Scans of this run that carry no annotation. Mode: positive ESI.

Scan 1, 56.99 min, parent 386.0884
m/e: 263.9550, 245.9500, 227.0430, 225.1070, 220.0181, 218.9720, 218.0940, 173.9971, 171.9780, 161.9460
Height: 51, 87, 44, 24, 28, 34, 56, 44, 32, 100

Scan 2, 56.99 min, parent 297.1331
m/e: 282.9850, 227.0620, 226.0230, 225.0401, 91.0130, 81.0351, 73.0390, 69.0660, 56.9431, 54.9421
Height: 16, 100, 20, 31, 29, 24, 21, 14, 24, 33

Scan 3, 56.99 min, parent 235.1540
m/e: 217.1350, 196.9651, 179.0591, 162.9530, 147.0860, 133.0381, 123.0010, 107.0801, 100.9570, 56.9120
Height: 7, 3, 100, 4, 3, 3, 9, 4, 5, 96

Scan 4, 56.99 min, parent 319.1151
m/e: 308.8090, 267.9780, 259.0921, 224.8740, 160.0400, 120.9461, 114.0270, 113.1130, 98.9800, 74.8960
Height: 13, 11, 15, 17, 11, 53, 11, 13, 100, 17

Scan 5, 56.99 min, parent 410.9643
m/e: 354.9590, 327.0710, 323.1330, 311.7720, 288.8850, 287.8621, 262.9170, 245.9130, 244.8941, 218.9081
Height: 32, 100, 38, 31, 30, 30, 30, 32, 69, 59

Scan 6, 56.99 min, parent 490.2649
m/e: 476.4710, 402.4300, 395.1071, 254.0540, 233.1641, 189.0251, 143.1631, 131.1081, 129.0851, 98.9820
Height: 12, 14, 10, 13, 15, 10, 12, 13, 14, 100

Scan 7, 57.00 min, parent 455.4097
m/e: 446.0560, 436.9950, 401.8480, 377.8141, 355.9570, 277.1541, 231.0470, 213.1961, 167.1550, 70.0810
Height: 52, 38, 77, 45, 42, 45, 100, 43, 51, 37

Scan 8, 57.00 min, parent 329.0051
m/e: 312.1830, 270.8160, 241.0011, 239.0270, 225.0321, 223.0831, 149.0260, 109.0691, 98.9620, 91.1050
Height: 15, 10, 36, 10, 9, 25, 66, 22, 60, 100

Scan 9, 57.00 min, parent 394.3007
m/e: 376.1540, 253.9930, 252.9170, 244.0641, 151.9920, 133.0990, 120.1060, 87.9090, 84.9681, 83.0840
Height: 100, 52, 35, 33, 38, 36, 37, 33, 52, 37

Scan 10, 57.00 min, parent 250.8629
m/e: 233.0621, 228.1011, 196.9380, 153.0360, 149.0050, 120.0530, 98.9530, 95.0310, 58.9780, 56.9250
Height: 18, 10, 9, 16, 49, 14, 54, 32, 100, 15

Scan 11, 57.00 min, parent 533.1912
m/e: 299.0540, 241.1640, 239.8810, 239.0350, 226.9771, 225.0610, 222.8820, 221.0991, 166.8380, 149.0590
Height: 31, 64, 32, 100, 32, 68, 41, 75, 39, 36

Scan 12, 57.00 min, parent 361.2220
m/e: 343.3490, 298.9660, 185.1360, 162.9030, 129.0130, 108.9081, 99.0370, 97.1050, 85.0910, 71.0191
Height: 37, 27, 52, 41, 100, 36, 60, 21, 21, 26

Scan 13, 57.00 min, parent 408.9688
m/e: 271.9111, 271.1111, 270.0201, 262.7990, 244.0890, 229.9181, 228.9060, 189.7800, 181.1100, 146.9920
Height: 100, 33, 13, 17, 17, 44, 69, 11, 14, 17

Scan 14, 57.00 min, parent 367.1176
m/e: 283.1831, 262.1691, 243.9930, 226.0190, 208.9961, 196.9751, 115.1560, 84.9190, 58.9640, 56.9620
Height: 4, 3, 100, 67, 4, 10, 3, 22, 9, 4

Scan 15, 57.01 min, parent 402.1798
m/e: 300.0391, 296.0900, 240.1880, 239.1180, 226.0031, 224.9850, 222.0930, 221.0600, 100.0320, 99.0470
Height: 25, 60, 26, 37, 52, 52, 39, 27, 24, 100

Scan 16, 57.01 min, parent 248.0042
m/e: 237.9130, 235.7311, 219.9700, 177.0111, 164.0370, 161.9511, 159.8170, 133.9380, 115.0680, 56.9980
Height: 36, 20, 32, 22, 100, 52, 29, 51, 31, 20

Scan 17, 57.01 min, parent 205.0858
m/e: 177.9631, 149.8190, 146.0890, 135.0250, 132.8781, 120.0191, 119.0320, 114.9040, 95.0620, 86.0260
Height: 52, 100, 44, 48, 68, 47, 67, 69, 38, 36

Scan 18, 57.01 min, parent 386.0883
m/e: 355.0110, 298.2670, 285.0001, 228.1580, 226.0671, 223.0111, 147.0350, 129.0930, 111.1030, 73.0100
Height: 35, 9, 11, 15, 14, 9, 50, 100, 52, 16

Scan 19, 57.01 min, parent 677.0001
m/e: 668.4191, 552.9230, 526.0051, 511.1790, 510.8330, 468.9791, 468.5590, 427.0240, 398.8611, 384.7281
Height: 35, 100, 38, 27, 89, 80, 19, 41, 32, 37

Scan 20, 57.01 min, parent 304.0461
m/e: 257.9550, 217.1601, 216.0090, 171.9840, 159.8810, 113.1161, 111.0650, 98.9780, 68.9980, 54.9220
Height: 7, 5, 10, 5, 16, 17, 100, 13, 47, 7

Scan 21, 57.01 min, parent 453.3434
m/e: 435.4660, 435.0990, 403.1140, 393.1440, 390.0621, 358.0990, 336.3340, 210.1780, 209.8661, 209.1691
Height: 78, 96, 42, 38, 35, 45, 100, 63, 47, 38

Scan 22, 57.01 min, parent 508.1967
m/e: 476.2921, 455.3071, 416.2821, 403.7720, 384.9440, 265.7681, 244.0330, 235.0790, 129.1050, 124.0820
Height: 30, 31, 49, 34, 43, 38, 100, 32, 48, 31

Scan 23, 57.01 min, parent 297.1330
m/e: 283.9701, 282.1490, 228.0571, 226.9281, 226.0851, 91.9710, 81.9040, 73.9890, 73.0160, 54.9340
Height: 51, 32, 100, 64, 47, 23, 31, 28, 23, 33

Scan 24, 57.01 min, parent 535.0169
m/e: 301.0441, 262.9871, 241.2220, 239.1260, 226.9371, 226.1110, 225.1990, 222.9440, 220.9990, 73.0070
Height: 43, 21, 64, 100, 44, 36, 43, 35, 46, 21

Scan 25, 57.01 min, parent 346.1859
m/e: 329.3221, 289.2180, 276.2271, 243.9700, 216.0921, 207.0191, 199.2460, 189.0021, 145.1930, 98.9710
Height: 12, 18, 13, 19, 13, 13, 36, 25, 14, 100

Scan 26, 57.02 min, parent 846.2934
m/e: 369.0840, 313.1380, 299.1700, 295.2770, 285.1760, 239.0280, 226.8831, 224.9751, 221.2790, 167.0180
Height: 41, 31, 61, 34, 34, 87, 30, 73, 100, 51

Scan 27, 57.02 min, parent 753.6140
m/e: 702.7701, 594.6130, 579.3240, 526.2200, 488.3541, 348.3470, 273.0881, 272.2140, 238.9300, 184.0580
Height: 16, 13, 10, 11, 14, 9, 11, 11, 11, 100

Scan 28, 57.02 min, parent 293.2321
m/e: 237.0221, 163.0770, 149.0591, 123.0260, 121.0050, 101.0021, 98.9700, 81.0030, 58.9321, 56.9280
Height: 10, 6, 17, 30, 5, 100, 6, 8, 14, 16

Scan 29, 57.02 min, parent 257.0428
m/e: 211.0480, 199.0831, 183.0690, 95.0431, 83.0190, 81.0461, 70.9810, 68.9560, 56.9940, 54.9650
Height: 24, 23, 28, 34, 40, 23, 52, 39, 100, 36

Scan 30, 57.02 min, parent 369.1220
m/e: 356.0330, 286.0161, 285.0170, 146.9630, 130.0720, 128.9890, 111.0910, 101.0100, 90.9780, 72.9650
Height: 59, 100, 39, 27, 23, 67, 43, 34, 82, 61

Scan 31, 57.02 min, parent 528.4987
m/e: 401.4580, 399.0220, 335.1720, 328.1071, 274.9510, 184.0011, 172.1160, 142.9890, 85.1130, 59.0340
Height: 49, 51, 62, 64, 48, 100, 58, 43, 75, 91

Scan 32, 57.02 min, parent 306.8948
m/e: 291.0280, 269.1050, 196.8201, 152.9110, 123.0480, 116.8990, 97.0580, 83.0740, 59.0191, 56.9850
Height: 6, 3, 5, 5, 15, 3, 4, 3, 100, 10

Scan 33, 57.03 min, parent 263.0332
m/e: 245.0560, 218.9820, 218.1480, 217.1320, 178.9330, 162.8570, 162.0040, 160.9140, 144.9260, 123.0850
Height: 28, 66, 26, 45, 16, 100, 24, 44, 61, 15

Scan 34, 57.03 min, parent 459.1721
m/e: 300.0600, 240.0310, 239.1261, 226.0581, 225.1740, 224.8731, 221.1370, 167.0430, 148.9500, 73.0080
Height: 75, 71, 61, 100, 52, 45, 42, 75, 45, 30

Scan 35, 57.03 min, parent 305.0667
m/e: 262.8180, 259.0280, 245.1000, 218.9730, 216.8921, 163.9931, 162.9840, 160.8450, 144.9751, 111.1010
Height: 10, 11, 18, 39, 14, 100, 39, 11, 16, 10

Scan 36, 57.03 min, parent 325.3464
m/e: 153.0641, 139.0350, 137.0610, 135.0821, 125.1431, 97.0120, 85.1161, 70.9960, 68.9390, 57.0151
Height: 15, 16, 15, 15, 21, 42, 35, 33, 36, 100

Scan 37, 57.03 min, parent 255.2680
m/e: 199.1551, 141.9730, 121.0511, 99.0461, 97.0840, 95.1330, 83.0690, 71.0210, 68.9361, 56.8931
Height: 49, 55, 50, 53, 72, 47, 58, 52, 72, 100

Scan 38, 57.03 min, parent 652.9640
m/e: 589.9520, 553.0580, 535.1870, 492.9260, 483.6691, 427.0850, 356.7541, 353.0930, 294.1490, 90.9601
Height: 23, 100, 24, 27, 32, 25, 25, 25, 23, 23

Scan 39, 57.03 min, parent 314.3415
m/e: 225.0260, 149.9420, 148.9700, 99.1011, 97.0030, 92.0570, 91.1230, 81.0441, 78.9710, 54.9271
Height: 100, 28, 39, 12, 3, 65, 95, 46, 7, 77

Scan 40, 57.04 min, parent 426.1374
m/e: 203.1411, 185.1600, 167.1060, 149.0760, 139.0791, 121.0800, 97.0570, 81.0830, 71.0041, 56.9860
Height: 100, 25, 2, 3, 28, 12, 3, 3, 14, 9

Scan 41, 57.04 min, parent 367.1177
m/e: 353.9600, 351.1701, 350.2320, 245.0100, 244.1620, 230.0471, 226.0180, 101.1190, 89.8821, 59.0021
Height: 6, 9, 7, 18, 18, 6, 10, 100, 7, 25

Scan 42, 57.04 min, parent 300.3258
m/e: 282.0811, 265.2640, 109.0440, 97.0941, 85.0610, 82.9700, 81.0050, 70.9550, 69.0491, 57.0020
Height: 29, 34, 26, 27, 45, 38, 32, 83, 24, 100

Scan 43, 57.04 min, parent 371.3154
m/e: 357.1160, 355.0571, 287.0470, 285.9210, 284.9650, 128.9151, 111.1320, 92.9800, 91.0951, 73.0230
Height: 42, 29, 100, 26, 25, 29, 35, 23, 67, 86

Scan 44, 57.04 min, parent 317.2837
m/e: 299.1241, 159.0610, 151.1101, 140.1510, 128.9530, 123.0941, 109.1320, 107.0811, 95.0031, 56.9680
Height: 100, 48, 51, 47, 63, 64, 46, 46, 57, 82

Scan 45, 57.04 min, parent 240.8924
m/e: 223.0450, 213.1380, 197.8970, 197.0101, 156.9930, 109.1450, 105.0710, 83.0030, 57.0650, 55.0240
Height: 100, 37, 34, 46, 38, 41, 35, 33, 39, 41

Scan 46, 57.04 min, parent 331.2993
m/e: 271.1040, 228.8120, 161.0830, 149.9791, 149.0331, 116.9990, 99.0320, 92.0950, 90.9240, 54.9160
Height: 10, 7, 7, 11, 7, 8, 100, 11, 14, 8

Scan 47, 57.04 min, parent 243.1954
m/e: 156.9061, 148.8851, 123.0580, 116.9020, 112.9871, 105.0291, 102.0481, 81.1150, 57.0141, 54.9550
Height: 46, 52, 44, 60, 94, 55, 80, 50, 83, 100

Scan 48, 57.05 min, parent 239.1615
m/e: 221.1320, 122.9550, 119.1410, 105.0260, 95.0670, 91.0130, 89.0050, 73.0461, 57.0360, 44.9001
Height: 100, 13, 13, 27, 12, 64, 22, 41, 17, 33

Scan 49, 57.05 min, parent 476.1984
m/e: 372.1300, 371.1400, 301.0740, 297.0900, 239.9420, 238.9140, 228.0961, 227.0300, 226.0840, 223.9570
Height: 100, 53, 48, 49, 76, 43, 57, 63, 43, 56

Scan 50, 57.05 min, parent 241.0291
m/e: 223.1150, 213.1271, 111.0511, 109.1070, 96.9350, 83.0540, 71.0500, 69.0251, 57.0350, 54.9300
Height: 100, 63, 36, 52, 34, 36, 58, 48, 93, 46

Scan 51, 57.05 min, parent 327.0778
m/e: 252.0490, 239.0190, 233.9731, 224.9140, 221.0900, 152.8900, 98.9930, 72.9971, 70.9870, 56.9520
Height: 8, 100, 8, 27, 88, 7, 19, 14, 7, 8

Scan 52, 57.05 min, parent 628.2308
m/e: 371.2061, 355.0021, 301.1870, 299.2111, 241.2341, 240.9130, 239.1630, 226.0271, 225.0400, 222.9900
Height: 59, 54, 76, 63, 59, 69, 60, 52, 100, 69

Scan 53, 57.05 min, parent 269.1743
m/e: 208.9860, 152.9720, 125.0920, 98.9761, 97.0750, 95.0580, 83.0290, 80.9730, 69.0961, 54.9011
Height: 4, 5, 5, 100, 6, 5, 10, 4, 5, 32

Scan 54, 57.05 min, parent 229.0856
m/e: 151.0150, 115.1260, 114.0890, 108.0840, 100.0350, 95.1041, 88.0971, 69.0670, 57.0051, 54.9231
Height: 25, 23, 20, 19, 100, 16, 18, 38, 16, 37

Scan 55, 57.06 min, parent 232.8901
m/e: 218.9740, 217.2151, 216.8140, 215.0720, 194.8870, 163.0340, 145.0110, 121.0120, 68.9981, 56.9730
Height: 63, 29, 33, 55, 41, 100, 43, 68, 29, 37

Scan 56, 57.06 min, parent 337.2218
m/e: 277.0220, 251.2941, 249.1290, 244.1871, 177.0741, 137.0230, 123.0131, 109.1470, 87.0780, 58.9090
Height: 55, 33, 65, 28, 31, 40, 32, 55, 100, 68

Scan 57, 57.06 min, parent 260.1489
m/e: 242.1440, 218.8200, 217.9321, 161.9920, 160.0010, 158.0281, 113.0680, 111.1040, 56.9701, 54.9240
Height: 12, 9, 8, 10, 14, 9, 100, 11, 9, 50

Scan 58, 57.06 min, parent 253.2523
m/e: 197.0161, 179.1750, 141.0060, 123.0990, 109.0240, 99.0270, 97.0511, 85.0480, 69.0060, 56.9260
Height: 73, 47, 91, 40, 35, 100, 26, 27, 31, 75

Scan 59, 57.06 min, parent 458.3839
m/e: 440.1540, 387.7681, 374.0350, 324.1130, 181.1360, 127.1411, 110.0831, 109.0151, 88.0250, 84.0040
Height: 19, 21, 21, 22, 33, 100, 19, 21, 24, 21

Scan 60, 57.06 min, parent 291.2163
m/e: 201.9700, 150.9521, 149.1060, 144.9410, 123.0520, 100.9080, 94.9910, 71.0060, 59.0340, 56.9800
Height: 12, 7, 20, 7, 35, 100, 6, 10, 14, 10

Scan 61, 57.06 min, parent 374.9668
m/e: 330.3600, 269.1761, 258.8970, 251.9031, 244.1030, 236.9071, 203.0511, 201.1981, 99.0090, 91.0130
Height: 22, 28, 38, 100, 31, 26, 24, 24, 35, 80

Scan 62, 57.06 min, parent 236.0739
m/e: 219.0141, 180.2230, 179.9220, 179.0420, 140.9820, 104.0751, 95.1300, 77.0651, 57.9491, 56.9741
Height: 100, 45, 52, 37, 65, 38, 62, 15, 26, 95

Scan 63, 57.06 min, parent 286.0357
m/e: 263.0120, 244.9590, 243.9561, 219.0170, 216.9970, 162.9020, 160.9480, 159.9140, 145.0300, 84.9600
Height: 20, 34, 14, 100, 56, 59, 41, 9, 43, 13

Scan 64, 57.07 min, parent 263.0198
m/e: 245.8911, 245.0390, 218.9740, 218.0130, 217.0370, 178.9690, 162.9410, 161.9890, 160.8840, 144.9440
Height: 17, 22, 100, 27, 57, 24, 94, 59, 56, 50

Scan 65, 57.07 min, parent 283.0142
m/e: 142.1171, 88.0891
Height: 100, 37

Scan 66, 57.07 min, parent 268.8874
m/e: 98.9960, 97.0070, 81.1120, 71.0850, 56.9751
Height: 100, 2, 4, 2, 2

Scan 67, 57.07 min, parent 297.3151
m/e: 228.9991, 226.9780, 225.9780, 225.0160, 91.0230, 80.9720, 73.0831, 69.0410, 56.9990, 54.9980
Height: 15, 100, 17, 30, 23, 20, 29, 15, 23, 39

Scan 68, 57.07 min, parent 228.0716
m/e: 218.0070, 200.0300, 88.1020, 84.0470, 74.0120, 73.0181, 59.9231, 56.9940, 55.9980, 54.9911
Height: 19, 32, 17, 42, 11, 20, 22, 20, 39, 100

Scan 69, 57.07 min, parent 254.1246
m/e: 209.1190, 197.9821, 193.1591, 161.1600, 159.0510, 98.9771, 95.0301, 80.9151, 72.0210, 56.9190
Height: 49, 13, 15, 22, 18, 16, 100, 16, 13, 35

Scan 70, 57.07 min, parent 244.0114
m/e: 229.1880, 223.9461, 218.9550, 174.9860, 173.1110, 162.9650, 158.9570, 132.9271, 114.9210, 58.8890
Height: 73, 55, 100, 50, 45, 66, 56, 33, 32, 31

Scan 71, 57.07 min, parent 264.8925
m/e: 219.9381, 219.1011, 209.1251, 176.9110, 163.0220, 159.1020, 146.9860, 134.9600, 59.0160, 56.9340
Height: 51, 50, 58, 52, 100, 48, 51, 55, 93, 59

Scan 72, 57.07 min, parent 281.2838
m/e: 266.9830, 265.0161, 225.0280, 151.0220, 123.0740, 109.1300, 95.0650, 91.0710, 81.0350, 72.9960
Height: 100, 56, 28, 23, 32, 34, 26, 45, 20, 31

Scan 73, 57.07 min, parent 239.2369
m/e: 221.1240, 163.0411, 123.1150, 109.0200, 105.0710, 91.0691, 88.9470, 80.9770, 73.0331, 56.9520
Height: 100, 13, 22, 11, 31, 73, 19, 10, 41, 18

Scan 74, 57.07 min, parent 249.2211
m/e: 231.2370, 193.1711, 174.9860, 161.0260, 118.0030, 109.1120, 94.9810, 93.0210, 86.0770, 56.9880
Height: 16, 93, 16, 100, 55, 15, 16, 16, 24, 44

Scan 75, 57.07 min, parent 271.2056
m/e: 229.0240, 197.0261, 161.0590, 159.0970, 142.1001, 123.0350, 99.0890, 94.9561, 82.9900, 57.0480
Height: 98, 34, 32, 39, 100, 88, 60, 41, 36, 71

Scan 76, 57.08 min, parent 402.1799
m/e: 301.9510, 298.0201, 242.0830, 241.1530, 227.9160, 226.9950, 225.8860, 225.0341, 148.9771, 70.9860
Height: 39, 65, 41, 41, 63, 100, 45, 50, 51, 84

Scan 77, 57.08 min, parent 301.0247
m/e: 283.0720, 259.8730, 255.0331, 241.9601, 218.8891, 215.9840, 214.9810, 211.0000, 113.0130, 98.9780
Height: 37, 19, 33, 100, 19, 13, 27, 18, 24, 22

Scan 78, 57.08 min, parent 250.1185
m/e: 232.1090, 222.0521, 206.1150, 194.0570, 165.9631, 162.1100, 149.9630, 81.0750, 59.0181, 56.9800
Height: 91, 45, 100, 62, 41, 42, 43, 42, 38, 37

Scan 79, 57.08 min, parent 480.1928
m/e: 373.0780, 302.9281, 301.0260, 299.0331, 297.0421, 241.0370, 227.0221, 223.1430, 169.0670, 167.0520
Height: 100, 45, 64, 66, 59, 99, 56, 70, 63, 56

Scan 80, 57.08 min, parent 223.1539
m/e: 208.9841, 205.1131, 177.0550, 148.9830, 121.0880, 92.9950, 91.0620, 75.0140, 73.0981, 56.9970
Height: 5, 4, 7, 100, 5, 8, 20, 8, 20, 5

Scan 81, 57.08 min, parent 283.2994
m/e: 143.0201, 142.0700, 89.0361, 88.0770, 70.9700, 68.9520, 56.9480
Height: 100, 97, 21, 45, 2, 2, 3

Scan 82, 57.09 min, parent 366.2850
m/e: 349.2151, 271.9500, 268.0891, 156.9571, 142.0000, 114.9271, 100.9860, 87.9311, 58.9430, 56.9251
Height: 18, 26, 21, 28, 37, 30, 92, 25, 76, 100

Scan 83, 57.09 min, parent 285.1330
m/e: 269.1530, 268.7970, 216.0020, 170.0880, 159.9440, 144.0500, 143.0591, 141.9450, 99.0971, 88.0020
Height: 21, 20, 39, 18, 100, 24, 17, 18, 25, 17

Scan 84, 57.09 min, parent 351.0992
m/e: 332.9501, 231.0250, 227.9740, 221.8431, 211.0651, 203.0550, 199.9210, 101.0070, 85.0761, 83.1011
Height: 6, 14, 100, 4, 6, 4, 4, 41, 4, 4

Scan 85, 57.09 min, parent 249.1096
m/e: 193.1010, 161.0870, 146.9880, 133.0531, 123.0690, 118.0780, 95.0990, 86.0070, 59.0250, 56.9510
Height: 100, 82, 19, 16, 18, 63, 20, 30, 18, 42

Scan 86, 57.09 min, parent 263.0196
m/e: 246.1130, 236.0490, 222.2261, 221.8770, 220.0930, 218.0950, 161.9910, 144.9930, 131.9511, 58.9480
Height: 39, 22, 33, 39, 20, 58, 100, 32, 46, 20

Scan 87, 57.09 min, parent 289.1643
m/e: 271.2860, 229.0190, 215.0600, 191.1290, 163.9300, 99.0250, 71.0760, 65.0010, 57.0440, 55.0070
Height: 23, 43, 26, 25, 23, 100, 28, 20, 33, 22

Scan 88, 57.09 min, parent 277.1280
m/e: 235.1330, 221.0910, 217.2520, 183.0610, 178.9780, 164.9470, 159.1150, 156.9880, 133.0220, 56.9970
Height: 100, 13, 9, 11, 9, 9, 27, 31, 9, 22

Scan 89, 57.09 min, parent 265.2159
m/e: 247.1920, 205.2580, 177.0591, 163.0321, 149.0360, 111.0620, 104.9420, 82.9941, 59.0620, 57.0580
Height: 44, 30, 67, 57, 67, 29, 28, 33, 41, 100

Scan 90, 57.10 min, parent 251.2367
m/e: 233.1450, 191.0431, 153.0010, 148.8940, 121.1440, 120.1550, 99.0220, 94.9090, 58.9520, 57.0440
Height: 10, 5, 10, 34, 6, 9, 21, 16, 100, 9

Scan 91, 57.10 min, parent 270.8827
m/e: 233.1130, 229.0470, 154.9160, 142.0330, 130.1751, 123.1121, 94.9380, 88.0320, 71.0930, 54.9590
Height: 21, 58, 20, 100, 47, 35, 21, 54, 18, 32

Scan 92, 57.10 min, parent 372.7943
m/e: 357.0540, 355.0670, 303.1260, 286.9750, 286.0690, 285.0760, 92.9280, 91.0141, 75.0340, 72.9781
Height: 42, 19, 13, 100, 25, 41, 12, 62, 17, 77

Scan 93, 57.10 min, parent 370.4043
m/e: 328.1510, 300.0211, 299.0081, 282.0530, 281.0421, 167.9900, 166.9691, 149.9760, 149.0331, 111.1160
Height: 26, 100, 20, 25, 9, 38, 62, 49, 74, 8

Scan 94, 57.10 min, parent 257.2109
m/e: 200.9951, 183.0031, 146.8620, 141.0090, 109.0801, 95.0580, 81.0290, 71.0450, 68.9290, 57.0410
Height: 27, 38, 25, 25, 27, 32, 34, 31, 33, 100

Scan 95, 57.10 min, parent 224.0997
m/e: 224.0990, 168.0430, 149.9500, 148.9760, 139.9290, 121.9180, 117.9101, 77.9200, 73.9650, 73.0640
Height: 100, 17, 65, 14, 30, 11, 20, 12, 9, 9

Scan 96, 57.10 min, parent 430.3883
m/e: 412.4601, 360.0120, 359.0530, 205.0130, 204.1800, 203.0880, 128.9730, 99.0390, 91.0570, 71.0420
Height: 14, 100, 24, 18, 23, 23, 14, 29, 14, 20

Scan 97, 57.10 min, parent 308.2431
m/e: 220.1790, 163.8361, 159.0540, 120.9700, 115.1510, 101.0430, 89.0740, 72.9841, 58.9560, 56.9330
Height: 31, 25, 17, 26, 35, 100, 20, 51, 45, 26

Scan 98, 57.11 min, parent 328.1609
m/e: 239.1020, 234.0080, 227.1180, 226.7990, 224.9090, 220.9820, 154.0101, 98.9670, 91.0570, 73.0751
Height: 100, 8, 6, 7, 41, 100, 7, 27, 14, 11

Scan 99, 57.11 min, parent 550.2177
m/e: 298.1850, 296.0920, 241.0130, 239.9480, 239.0060, 225.1080, 223.2090, 221.0441, 166.9050, 149.0030
Height: 37, 40, 76, 100, 80, 39, 32, 46, 34, 44

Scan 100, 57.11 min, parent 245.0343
m/e: 219.0730, 216.9510, 215.0390, 178.9130, 162.9041, 160.9711, 159.0100, 144.9080, 99.0910, 86.0821
Height: 19, 41, 10, 15, 100, 54, 8, 51, 8, 9

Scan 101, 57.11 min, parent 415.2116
m/e: 397.4590, 344.9600, 344.3631, 255.9621, 135.1490, 119.1091, 111.9970, 99.0620, 91.0100, 72.9631
Height: 3, 81, 5, 4, 2, 100, 3, 3, 28, 27

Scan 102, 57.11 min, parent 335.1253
m/e: 319.0401, 288.9850, 279.3091, 234.0581, 209.0241, 187.1770, 153.0050, 149.0320, 87.9581, 56.9291
Height: 41, 34, 43, 31, 33, 30, 30, 100, 31, 39

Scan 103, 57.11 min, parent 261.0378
m/e: 244.0350, 234.1440, 219.0200, 215.9770, 214.1521, 160.8910, 159.9380, 144.9650, 111.8700, 99.0061
Height: 20, 20, 43, 40, 21, 28, 100, 30, 19, 55

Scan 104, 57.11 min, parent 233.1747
m/e: 219.0330, 217.0510, 215.1540, 191.1440, 162.9130, 160.9080, 149.0251, 145.0480, 59.0101, 56.8921
Height: 100, 30, 47, 32, 92, 52, 28, 56, 30, 62

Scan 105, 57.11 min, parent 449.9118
m/e: 355.0310, 342.0341, 322.9560, 320.8560, 257.1041, 212.8150, 211.2041, 210.8990, 208.9281, 98.9960
Height: 38, 12, 28, 13, 19, 13, 16, 27, 36, 100

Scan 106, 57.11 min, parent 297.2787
m/e: 283.0891, 226.9660, 226.0271, 225.0940, 91.0250, 81.0061, 73.0961, 68.9901, 57.0350, 54.9010
Height: 15, 100, 17, 30, 21, 17, 17, 13, 21, 36

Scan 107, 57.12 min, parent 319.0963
m/e: 301.1190, 259.2500, 245.1931, 123.0400, 121.0820, 113.0870, 98.9910, 89.0421, 81.0611, 74.8830
Height: 19, 15, 10, 11, 43, 20, 100, 10, 11, 10

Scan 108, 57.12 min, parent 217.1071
m/e: 203.2060, 201.1281, 177.0441, 161.0420, 144.9930, 141.0580, 121.0220, 105.0630, 94.9840, 77.0340
Height: 3, 2, 2, 3, 3, 28, 2, 16, 100, 15

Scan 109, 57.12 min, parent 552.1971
m/e: 371.0870, 301.0490, 297.1850, 241.0580, 240.0230, 239.0940, 227.0470, 225.1030, 222.9861, 221.0280
Height: 47, 46, 42, 86, 48, 100, 40, 53, 63, 77

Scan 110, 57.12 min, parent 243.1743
m/e: 214.9931, 198.9701, 196.9341, 137.0191, 134.9391, 116.8730, 113.0081, 80.9770, 56.9860, 54.9560
Height: 42, 36, 49, 36, 34, 49, 60, 41, 70, 100

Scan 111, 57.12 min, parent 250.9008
m/e: 233.0470, 196.8610, 177.1710, 152.9270, 149.0791, 120.0550, 98.9710, 95.0950, 58.9290, 57.0031
Height: 13, 7, 5, 9, 37, 14, 31, 17, 100, 12

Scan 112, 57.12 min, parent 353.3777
m/e: 311.2101, 265.0850, 263.0930, 151.1290, 99.9440, 99.0620, 97.0140, 84.9680, 69.0690, 57.0280
Height: 34, 31, 31, 28, 68, 100, 21, 35, 69, 72

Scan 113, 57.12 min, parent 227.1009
m/e: 209.0860, 122.9810, 100.1140, 95.0380, 84.9161, 83.0431, 72.9611, 69.0130, 56.9631, 55.0230
Height: 3, 3, 3, 5, 4, 48, 20, 3, 5, 100

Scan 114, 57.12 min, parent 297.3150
m/e: 280.2260, 227.9830, 226.9461, 226.0631, 174.9021, 99.0051, 92.1110, 91.0870, 83.0460, 72.9771
Height: 18, 100, 48, 25, 24, 38, 23, 17, 20, 38

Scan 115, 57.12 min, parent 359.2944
m/e: 341.3361, 270.1070, 269.1100, 226.1590, 225.0620, 177.1160, 100.0330, 99.0820, 91.0500, 73.0070
Height: 4, 11, 4, 3, 4, 11, 35, 100, 8, 7

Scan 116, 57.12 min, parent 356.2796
m/e: 286.0170, 285.0090, 270.0110, 249.2431, 161.0940, 91.9790, 90.9940, 73.9850, 73.0441, 56.9680
Height: 100, 24, 13, 8, 7, 17, 61, 27, 84, 24

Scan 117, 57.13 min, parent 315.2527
m/e: 225.9450, 203.0650, 185.1761, 149.0470, 139.0491, 121.0351, 91.9820, 91.0080, 70.9911, 56.9711
Height: 41, 70, 35, 64, 100, 61, 48, 85, 32, 32

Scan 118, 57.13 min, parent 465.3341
m/e: 448.0950, 447.3181, 432.2140, 431.8960, 362.0950, 360.9651, 359.8380, 223.0671, 171.0861, 92.0011
Height: 21, 22, 42, 31, 100, 55, 25, 19, 18, 20

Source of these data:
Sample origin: Homo sapiens
Mass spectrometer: Orbitrap Eclipse
Preparation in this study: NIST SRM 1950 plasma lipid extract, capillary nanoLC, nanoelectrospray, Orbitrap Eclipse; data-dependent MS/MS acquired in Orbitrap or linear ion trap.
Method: MS/MS in quadrupole linear ion trap
Material: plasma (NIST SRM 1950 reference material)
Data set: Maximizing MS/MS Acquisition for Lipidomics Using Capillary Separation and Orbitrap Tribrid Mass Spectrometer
